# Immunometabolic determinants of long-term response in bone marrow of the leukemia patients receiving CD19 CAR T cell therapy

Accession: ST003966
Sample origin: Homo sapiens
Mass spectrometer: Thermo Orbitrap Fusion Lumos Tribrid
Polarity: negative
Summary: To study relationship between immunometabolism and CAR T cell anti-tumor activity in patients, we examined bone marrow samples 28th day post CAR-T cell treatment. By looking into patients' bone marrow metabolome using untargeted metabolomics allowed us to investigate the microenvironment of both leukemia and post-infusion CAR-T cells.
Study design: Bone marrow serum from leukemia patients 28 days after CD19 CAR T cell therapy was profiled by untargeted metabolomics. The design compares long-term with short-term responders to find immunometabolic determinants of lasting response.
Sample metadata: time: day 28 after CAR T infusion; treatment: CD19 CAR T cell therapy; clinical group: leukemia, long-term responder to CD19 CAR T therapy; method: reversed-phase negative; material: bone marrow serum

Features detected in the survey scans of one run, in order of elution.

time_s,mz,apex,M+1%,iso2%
509,215.0512,1.3e6,-,-
509,499.2912,7.6e5,-,-
509,599.2514,7.2e5,-,-
509,197.0031,7.2e5,-,-
509,271.0010,5.6e5,-,-
509,507.3289,4.3e5,-,-
509,157.0870,3.8e5,-,-
509,288.9919,3.5e5,-,-
509,303.0273,3.3e5,-,-
509,231.9317,3.2e5,-,-
509,301.0481,2.3e5,-,-
509,634.3339,2.1e5,-,-
510,301.1195,9.0e5,-,-
510,287.2228,3.0e5,-,-
510,375.0094,2.7e5,-,-
510,425.0075,2.5e5,-,-
510,477.0387,2.2e5,-,-
510,202.9937,7.2e5,-,-
510,565.3018,6.7e5,-,-
510,311.0140,5.4e5,-,-
510,284.9802,4.1e5,-,-
510,295.0015,3.7e5,-,-
510,249.0157,3.0e5,-,-
510,437.0074,2.7e5,-,-
510,255.8221,2.5e5,-,-
511,506.3253,1.4e6,-,-
511,243.1601,8.0e5,-,-
511,627.2462,4.1e5,-,-
511,747.5659,3.3e5,-,-
511,397.0309,3.1e5,-,-
511,386.9900,2.9e5,-,-
511,374.9900,2.8e5,-,-
511,491.0171,2.8e5,-,-
511,306.9828,2.5e5,-,-
511,435.0291,2.4e5,-,-
511,326.9898,2.3e5,-,-
511,132.9907,2.2e5,-,-
511,475.0231,2.1e5,-,-
511,290.9892,2.0e5,-,-
512,331.0022,5.4e5,-,-
512,447.0108,4.1e5,-,-
512,260.9796,3.6e5,-,-
512,316.9867,3.4e5,-,-
512,380.9993,3.3e5,-,-
512,257.8191,3.0e5,-,-
512,395.0154,2.9e5,-,-
512,372.9936,2.7e5,-,-
512,403.0032,2.6e5,-,-
512,465.0027,2.6e5,-,-
512,307.0204,2.4e5,-,-
512,303.0074,8.8e5,-,-
512,207.0051,6.6e5,-,-
512,245.0039,6.1e5,-,-
512,377.0068,4.0e5,-,-
512,347.0336,3.9e5,-,-
512,451.0230,3.2e5,-,-
513,278.9877,1.5e6,-,-
513,305.0231,1.4e6,-,-
513,329.1509,1.3e6,-,-
513,284.9974,7.9e5,-,-
513,274.9952,7.8e5,-,-
513,481.3133,7.7e5,-,-
513,765.4432,7.6e5,-,-
513,233.0041,7.0e5,-,-
513,317.0231,6.4e5,-,-
513,265.0103,6.2e5,-,-
513,334.9969,5.9e5,-,-
513,389.0059,4.2e5,-,-
513,132.9234,4.0e5,-,-
513,411.0098,3.7e5,-,-
513,273.0166,1.3e6,-,-
513,632.1878,1.0e6,-,-
513,262.9946,9.6e5,-,-
513,669.1898,8.8e5,-,-
513,650.1714,8.4e5,-,-
513,319.0387,7.8e5,-,-
513,250.9948,7.6e5,-,-
513,556.2235,7.3e5,-,-
513,213.0226,7.2e5,-,-
513,331.0221,6.6e5,-,-
513,205.0093,5.5e5,-,-
513,365.0064,4.9e5,-,-
513,198.9989,4.2e5,-,-
513,347.0148,4.0e5,-,-
513,406.9972,3.1e5,-,-
514,276.9914,1.4e6,-,-
514,640.8344,1.4e6,-,-
514,301.0116,1.2e6,-,-
514,220.9843,1.1e6,-,-
514,321.0174,9.3e5,-,-
514,645.1906,8.4e5,-,-
514,407.0352,8.3e5,-,-
514,175.0248,7.9e5,-,-
514,1101.4955,7.7e5,-,-
514,395.0347,7.0e5,-,-
514,325.1845,6.7e5,-,-
514,266.9893,6.0e5,-,-
514,169.0082,4.2e5,-,-
514,548.2330,1.1e6,-,-
514,134.8947,1.1e6,-,-
514,1095.4837,9.3e5,86,-
514,596.2398,7.6e5,-,-
514,555.2215,7.4e5,-,-
514,117.5050,6.0e5,-,-
514,216.8537,5.9e5,-,-
514,194.9881,5.7e5,-,-
514,293.0039,5.3e5,-,-
515,186.9988,1.2e6,-,-
515,132.3165,1.2e6,-,-
515,132.3193,9.8e5,-,-
515,613.2207,9.3e5,-,-
515,819.3565,9.3e5,130,-
515,1102.5886,9.1e5,-,-
515,178.3009,8.3e5,-,-
515,1075.0625,8.2e5,130,-
515,257.0040,7.8e5,-,-
515,984.4272,6.9e5,-,-
515,217.0091,6.4e5,-,-
515,287.0323,6.4e5,-,-
515,439.0405,6.2e5,-,-
515,269.0219,5.7e5,-,-
515,121.0444,5.2e5,-,-
516,556.7248,1.0e6,-,-
516,229.0093,9.9e5,-,-
516,1082.5200,8.9e5,-,-
516,636.1979,8.7e5,-,-
516,285.0165,6.5e5,-,-
516,248.9793,4.5e5,-,-
516,319.0020,1.3e6,-,-
516,607.3499,1.1e6,-,-
516,214.9937,8.6e5,-,-
516,289.0108,8.0e5,-,-
516,363.0278,7.6e5,-,-
516,226.9942,7.2e5,-,-
516,131.0349,2.5e5,-,-
517,329.0045,9.8e5,-,-
517,353.0239,9.6e5,-,-
517,292.9865,7.3e5,-,-
517,190.9933,3.7e5,-,-
517,566.2200,1.3e6,-,-
517,800.4723,1.1e6,-,-
517,405.9860,9.1e5,-,-
517,343.0197,8.9e5,-,-
517,337.1424,8.0e5,-,-
517,363.0765,8.0e5,-,-
517,362.0463,6.8e5,-,-
517,387.0565,6.6e5,-,-
517,427.0416,6.0e5,-,-
517,353.1610,2.9e5,-,-
518,283.0009,1.4e6,-,-
518,852.3574,1.3e6,-,-
518,774.4565,1.3e6,-,-
518,413.0254,1.1e6,-,-
518,1039.5893,8.8e5,53,-
518,369.0929,7.5e5,-,-
518,315.0274,7.4e5,-,-
518,311.0138,6.8e5,-,-
518,487.0428,4.6e5,-,-
518,207.0052,3.5e5,-,-
518,519.0497,3.2e5,-,-
518,289.0282,3.1e5,-,-
518,166.9927,3.0e5,-,-
518,152.1169,2.5e5,-,-
519,608.3466,1.2e6,-,-
519,245.0027,6.9e5,-,-
519,271.0006,6.3e5,-,-
519,193.0870,1.1e6,-,-
519,272.9970,8.9e5,-,-
519,496.3043,8.6e5,-,-
519,650.1717,4.6e5,-,-
519,325.0289,3.2e5,-,-
519,645.1911,3.1e5,-,-
519,174.9987,3.0e5,-,-
519,173.0028,2.6e5,-,-
519,260.9793,2.4e5,-,-
520,267.0063,9.8e5,-,-
520,333.0178,9.7e5,-,-
520,287.0126,8.9e5,-,-
520,285.2070,8.5e5,-,-
520,277.0100,7.1e5,-,-
520,611.3803,7.0e5,-,-
520,209.0035,4.9e5,-,-
520,619.2370,4.2e5,-,-
520,608.2045,3.8e5,-,-
520,537.1590,3.5e5,-,-
520,621.0195,3.0e5,-,-
520,388.9871,2.5e5,-,-
520,128.9967,2.3e5,-,-
520,212.9967,4.4e5,-,-
520,284.9802,3.9e5,-,-
520,686.2206,3.7e5,-,-
520,180.9734,3.2e5,-,-
520,255.0258,2.3e5,-,-
520,140.9959,2.0e5,-,-
521,481.3134,4.4e5,-,-
521,164.9968,2.4e5,-,-
522,369.1739,1.4e6,-,-
522,1312.4742,2.5e5,-,-
522,544.2586,1.5e6,34,-
522,236.9793,9.1e5,-,-
522,542.3368,3.3e5,-,-
522,595.2895,2.1e5,-,-
523,258.9812,1.4e6,-,-
523,208.9843,3.8e5,-,-
523,344.1571,2.2e5,-,-
523,257.8192,3.6e5,-,-
523,255.8221,3.6e5,-,-
524,305.0035,1.5e6,-,-
524,620.3446,1.5e6,-,-
524,174.9561,1.4e6,-,-
524,487.2373,7.8e5,-,-
524,609.3627,3.2e5,-,-
524,207.9311,2.8e5,-,-
524,477.1378,2.3e5,-,-
524,357.0363,2.2e5,-,-
525,337.0293,1.3e6,-,-
525,224.9960,7.2e5,-,-
525,689.3218,5.1e5,43,-
525,295.0192,3.1e5,-,-
525,224.5634,2.9e5,-,-
525,301.2023,2.7e5,-,-
525,185.0030,2.1e5,-,-
525,255.1602,7.4e5,-,-
525,294.9824,6.3e5,-,-
526,230.9876,6.3e5,-,-
526,219.0051,5.3e5,-,-
526,775.3889,5.2e5,-,-
526,143.0714,2.1e5,-,-
526,361.0104,1.1e6,-,-
526,316.9866,6.9e5,-,-
527,320.9980,1.3e6,-,-
527,309.0746,6.7e5,-,-
527,527.2516,4.5e5,-,-
527,180.9895,2.8e5,-,-
527,227.0119,2.6e5,-,-
528,300.9919,1.2e6,-,-
528,318.9825,8.4e5,-,-
528,315.0076,8.1e5,-,-
528,507.3288,4.0e5,-,-
528,447.1347,7.4e5,-,-
528,663.3606,5.4e5,-,-
528,296.9796,4.7e5,-,-
528,647.2741,2.9e5,-,-
529,280.9851,9.0e5,-,-
529,605.3339,9.0e5,-,-
529,1186.4586,6.4e5,54,-
529,367.0395,3.4e5,-,-
529,389.0428,2.3e5,-,-
529,346.9948,1.0e6,-,-
529,309.0169,3.8e5,-,-
530,493.1693,7.5e5,-,-
530,295.0012,7.3e5,-,-
530,506.2655,5.2e5,-,-
530,304.9862,5.0e5,-,-
530,629.3311,4.9e5,-,-
530,244.9846,4.1e5,-,-
530,249.0156,3.6e5,-,-
530,204.9893,9.3e5,-,-
530,235.0000,7.1e5,-,-
530,342.9832,6.4e5,-,-
530,319.0192,5.9e5,-,-
530,341.0231,3.7e5,-,-
530,542.2795,3.2e5,-,-
530,413.2006,3.2e5,-,-
530,281.0219,2.7e5,-,-
531,307.0191,7.6e5,-,-
531,288.9915,6.2e5,-,-
531,773.3038,4.1e5,-,-
531,575.0361,2.0e5,-,-
532,261.0156,4.8e5,-,-
532,210.9992,4.2e5,-,-
532,608.3192,2.1e5,-,-
532,497.0448,2.0e5,-,-
533,375.0262,5.0e5,-,-
533,251.0116,4.0e5,-,-
533,345.1648,3.4e5,-,-
533,491.0538,2.4e5,-,-
533,525.0391,2.4e5,-,-
533,399.0461,2.4e5,-,-
533,356.9794,2.0e5,-,-
533,313.0107,6.7e5,-,-
533,347.0137,6.6e5,-,-
533,239.9031,3.9e5,-,-
533,498.9306,3.8e5,-,-
534,350.2102,8.0e5,-,-
534,231.0052,5.9e5,-,-
534,339.0255,4.3e5,-,-
534,379.0394,3.6e5,-,-
534,674.3223,9.6e5,31,-
534,351.0449,4.6e5,-,-
534,691.3371,2.9e5,-,-
535,379.0009,1.2e6,-,-
535,190.9285,3.7e5,-,-
536,566.2772,4.9e5,-,-
536,306.9824,4.6e5,-,-
536,478.9967,2.7e5,-,-
536,801.5485,2.1e5,-,-
536,338.9885,1.1e6,-,-
536,369.1740,7.5e5,-,-
536,309.1710,5.4e5,-,-
536,554.2428,2.1e5,-,-
536,431.0528,2.1e5,-,-
537,285.2070,3.4e5,-,-
537,221.1547,1.1e6,-,-
537,595.2568,6.7e5,-,-
537,631.3469,4.9e5,-,-
537,328.9860,3.8e5,-,-
538,374.9893,1.2e6,-,-
538,179.0714,7.4e5,-,-
538,582.2722,3.7e5,-,-
539,325.0099,1.1e6,-,-
539,298.9762,5.2e5,-,-
539,247.0000,1.4e6,-,-
539,309.1017,2.3e5,-,-
540,519.3176,4.7e5,-,-
540,243.0058,3.4e5,-,-
540,464.3148,3.3e5,-,-
540,353.0041,1.1e6,-,-
540,284.9969,9.9e5,-,-
540,524.3360,9.0e5,29,-
540,312.9919,7.9e5,-,-
540,365.0237,7.6e5,-,-
540,345.0166,7.3e5,-,-
540,367.0197,7.2e5,-,-
540,327.0075,6.9e5,-,-
540,425.0241,6.7e5,-,-
540,385.0300,6.2e5,-,-
540,417.0367,4.8e5,-,-
540,349.0293,4.4e5,-,-
540,411.0462,3.8e5,-,-
540,383.0511,3.3e5,-,-
540,373.0297,3.1e5,-,-
540,327.0259,3.1e5,-,-
540,537.0389,2.8e5,-,-
540,512.9997,2.5e5,-,-
540,549.0197,2.5e5,-,-
540,129.9363,2.3e5,-,-
540,634.3344,2.3e5,-,-
540,281.1756,2.3e5,-,-
541,337.0099,1.1e6,-,-
541,298.9944,1.1e6,-,-
541,332.9983,9.9e5,-,-
541,612.3840,3.0e5,-,-
541,283.1913,2.9e5,-,-
541,583.0232,2.4e5,-,-
542,305.1760,4.1e5,-,-
542,481.2809,1.3e6,-,-
542,335.0137,8.2e5,-,-
542,381.0353,4.6e5,-,-
542,334.9771,4.3e5,-,-
542,361.0295,3.8e5,-,-
542,187.1340,3.4e5,-,-
542,315.2543,2.3e5,-,-
543,309.1710,9.9e5,-,-
543,232.9843,7.6e5,-,-
543,369.0353,7.5e5,-,-
543,270.9814,3.7e5,-,-
543,344.9792,3.0e5,-,-
543,283.0189,2.7e5,-,-
543,405.0365,2.6e5,-,-
543,128.9967,2.2e5,-,-
544,294.0772,1.3e6,-,-
545,395.2439,8.8e5,-,-
545,587.0355,2.2e5,-,-
545,509.0436,4.1e5,-,-
546,403.0386,2.8e5,-,-
546,370.9948,9.9e5,-,-
546,236.9958,7.0e5,-,-
546,285.2070,3.6e5,-,-
546,359.0327,3.5e5,-,-
546,248.9792,2.7e5,-,-
546,391.0394,2.6e5,-,-
547,322.9943,1.4e6,-,-
547,302.9881,8.1e5,-,-
547,359.0139,7.8e5,-,-
547,399.0263,7.7e5,-,-
547,457.0304,7.0e5,-,-
547,366.9831,3.7e5,-,-
547,293.0224,3.3e5,-,-
547,146.9386,3.0e5,-,-
547,393.0358,2.9e5,-,-
547,335.0330,2.2e5,-,-
548,351.0259,3.5e5,-,-
548,402.9841,2.7e5,-,-
548,399.0458,2.2e5,-,-
548,343.0006,1.2e6,-,-
548,379.0199,6.9e5,-,-
548,401.0419,6.0e5,-,-
548,592.3626,5.0e5,-,-
548,392.9802,4.3e5,-,-
548,330.9825,3.7e5,-,-
548,437.0432,2.6e5,-,-
548,342.0074,2.4e5,-,-
548,443.0527,2.4e5,-,-
548,253.0099,2.4e5,-,-
548,575.0158,2.4e5,-,-
548,233.0040,2.1e5,-,-
548,128.9967,2.0e5,-,-
549,239.1289,1.5e6,-,-
549,363.0076,1.1e6,-,-
